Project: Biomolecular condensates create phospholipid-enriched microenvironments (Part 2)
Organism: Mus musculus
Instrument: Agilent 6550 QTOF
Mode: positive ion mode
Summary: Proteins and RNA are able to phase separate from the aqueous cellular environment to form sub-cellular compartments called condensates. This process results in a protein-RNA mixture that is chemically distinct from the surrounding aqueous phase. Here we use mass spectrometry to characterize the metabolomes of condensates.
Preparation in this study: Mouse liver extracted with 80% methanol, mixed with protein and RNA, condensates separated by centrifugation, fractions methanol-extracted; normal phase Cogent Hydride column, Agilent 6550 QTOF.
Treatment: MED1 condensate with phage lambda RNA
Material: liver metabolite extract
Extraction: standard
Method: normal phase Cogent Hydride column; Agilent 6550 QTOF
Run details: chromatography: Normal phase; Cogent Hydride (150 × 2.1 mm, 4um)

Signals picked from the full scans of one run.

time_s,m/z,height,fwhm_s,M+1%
599,249.1,3.8e5,12,11
601,218.1,1.0e6,6,11
602,314.1,2.6e5,13,-
602,330.1,1.5e5,12,-
602,370.1,1.1e5,13,-
602,203.1,6.5e4,10,-
604,292.1,2.0e7,12,-
604,159.1,9.9e4,16,-
604,246.1,9.6e4,10,-
605,349.1,5.5e5,5,6
605,188.1,2.2e5,12,-
606,186.1,7.3e4,12,-
607,350.1,9.1e4,8,37
608,234.1,1.6e5,12,-
608,636.1,1.0e5,7,-
609,90.1,4.7e5,7,4
609,217.1,4.0e5,6,-
609,44.0,1.6e5,7,-
609,345.0,7.2e4,7,-
609,754.5,5.8e4,9,44
610,346.0,2.3e5,7,12
610,637.1,1.3e5,7,-
610,872.5,9.5e4,15,-
611,445.3,9.3e4,11,-
611,578.3,8.1e4,9,27
612,290.2,1.5e5,6,-
613,638.1,1.6e5,7,24
614,443.2,5.2e4,7,-
617,143.1,8.8e4,34,-
618,127.1,2.6e5,8,-
620,247.1,1.3e5,74,-
623,315.1,3.3e5,6,24
624,607.2,7.9e5,6,34
624,899.2,8.3e4,7,48
625,293.2,1.5e6,9,-
629,147.1,5.6e5,10,6
629,130.0,2.6e5,10,-
630,916.6,6.0e4,16,45
631,233.1,7.1e4,33,-
632,332.6,7.6e4,7,-
633,664.1,4.4e5,9,24
634,568.3,8.3e4,8,33
635,162.1,6.0e4,9,-
636,307.1,4.7e6,14,11
636,189.1,2.7e5,33,-
636,217.1,5.7e4,11,-
637,371.1,1.3e5,19,-
637,187.1,1.1e5,17,-
639,235.1,2.3e5,15,-
639,544.3,1.2e5,8,33
640,524.4,3.0e5,8,27
640,180.1,5.3e4,5,-
641,198.1,6.3e4,6,-
642,522.4,9.7e4,8,-
643,230.1,3.9e5,8,11
643,234.1,2.3e5,8,-
647,520.3,8.2e4,9,-
649,331.0,2.2e5,14,12
649,496.3,1.6e5,9,27
651,953.2,8.1e4,12,37
652,915.2,3.3e5,17,33
653,116.1,8.2e4,10,-
656,274.3,5.5e4,10,-
659,293.1,2.4e7,87,-
662,294.1,5.2e6,68,17
662,293.2,1.9e6,24,-
662,160.1,4.4e5,69,8
664,358.2,2.2e5,6,27
666,623.1,6.5e5,9,24
666,953.2,1.2e5,4,-
666,661.1,6.9e4,5,-
667,331.0,3.1e5,13,12
668,857.2,1.4e5,6,33
668,217.1,6.0e4,11,-
668,565.1,5.7e4,6,-
669,235.1,8.0e6,9,8
670,130.2,5.0e5,9,10
670,372.2,3.9e5,9,27
672,185.2,6.1e4,10,-
673,132.1,1.5e6,8,5
677,348.1,5.2e5,10,13
677,139.1,1.1e5,12,-
678,189.1,2.1e5,24,-
679,235.2,5.6e5,10,15
679,171.1,7.3e4,10,-
679,254.2,7.0e4,9,-
680,104.1,2.9e5,10,-
680,233.1,5.7e4,27,-
681,307.1,2.5e6,23,12
682,570.4,8.0e4,13,-
682,143.1,7.2e4,27,-
685,249.1,1.2e6,8,11
686,187.1,5.0e6,9,7
686,240.2,7.2e4,10,-
689,210.1,1.7e6,9,9
689,125.1,1.5e5,8,-
689,127.1,5.7e4,8,-
690,122.1,3.7e5,8,6
690,226.2,3.3e5,9,16
690,201.1,6.3e4,15,-
690,157.1,5.6e4,12,-
691,162.1,3.5e5,8,7
691,60.1,9.9e4,7,-
692,613.2,3.6e5,10,25
692,352.1,2.5e5,8,14
692,239.2,6.2e4,9,-
693,166.1,7.9e4,7,-
694,143.1,3.9e5,8,8
694,138.1,2.1e5,7,-
695,288.2,1.8e5,8,18
695,212.2,1.4e5,7,16
695,592.4,1.1e5,11,22
695,592.9,6.5e4,11,-
696,124.1,5.9e5,8,-
696,111.1,2.1e5,9,-
698,235.2,2.7e5,6,13
698,102.1,2.2e5,7,-
698,190.2,1.7e5,5,-
699,97.1,6.6e4,9,-
699,216.1,5.9e4,8,-
702,177.1,7.5e4,10,-
703,118.1,1.4e7,15,5
704,176.1,2.1e6,13,8
704,315.1,3.9e5,11,11
704,122.1,1.3e5,7,-
706,351.2,1.4e6,51,14
711,614.4,5.9e4,14,25
714,59.1,2.7e5,117,-
714,191.1,1.5e5,8,-
715,367.1,2.5e5,70,8
719,277.1,6.9e4,8,-
719,294.2,6.8e4,4,-
720,636.9,5.8e4,14,-
721,636.4,8.8e4,14,27
721,205.1,8.5e4,7,-
723,158.1,4.8e5,12,9
723,168.1,6.8e4,13,-
725,144.1,1.3e6,11,8
725,156.1,1.4e5,9,-
725,202.2,1.3e5,10,12
727,260.2,6.1e5,9,16
727,138.1,1.4e5,11,-
733,658.4,8.0e4,15,27
733,658.9,5.2e4,14,-
735,191.1,2.6e5,8,9
735,143.1,6.9e4,18,-
747,680.4,6.3e4,16,29
750,365.2,1.1e5,117,-
752,148.1,2.3e5,10,8
754,173.1,1.1e5,71,13
755,177.1,1.6e6,9,6
755,246.2,2.1e5,15,10
760,247.2,1.2e5,19,13
762,205.1,2.1e5,9,10
767,186.1,1.4e5,11,-
772,161.1,5.9e4,9,-
774,248.1,7.3e4,8,-
775,407.2,6.6e4,10,-
782,451.2,7.2e4,10,-
788,232.2,2.6e6,10,11
789,129.1,1.1e6,16,6
789,276.2,6.1e4,10,-
790,495.2,5.3e4,11,-
808,309.1,6.9e4,51,-
808,489.1,5.9e4,9,-
820,224.1,5.5e5,23,13
823,306.2,1.2e5,9,-
827,261.1,3.4e5,8,17
827,262.1,8.8e4,8,-
828,218.1,6.0e5,11,13
832,290.2,6.4e4,8,-
833,276.1,1.6e5,8,15
837,118.1,4.5e5,14,6
838,276.2,5.7e4,11,-
851,106.1,9.2e4,13,-
859,248.1,6.2e5,10,13
859,189.1,5.0e5,218,9
859,187.1,2.0e5,221,-
860,371.1,1.3e5,253,19
870,204.1,4.8e6,11,9
881,141.1,1.6e5,15,-
886,131.1,6.6e4,213,-
909,162.1,6.7e6,13,7
915,147.1,7.6e4,17,-
920,258.1,3.4e6,11,9
920,336.1,4.0e5,11,14
921,362.1,9.0e4,11,-
950,247.1,1.2e5,294,-
973,307.1,6.6e6,312,11
973,292.1,4.7e5,365,-
989,309.1,1.4e5,301,-
1010,235.1,5.0e5,273,10
1031,296.1,5.7e4,329,-
1038,160.1,2.9e5,331,-
1043,294.1,3.4e6,330,16
1050,132.1,1.2e5,329,-
1068,346.0,2.7e5,48,-
1069,638.1,6.1e4,52,-
1093,146.1,8.0e4,17,-
1101,133.1,8.2e4,24,-
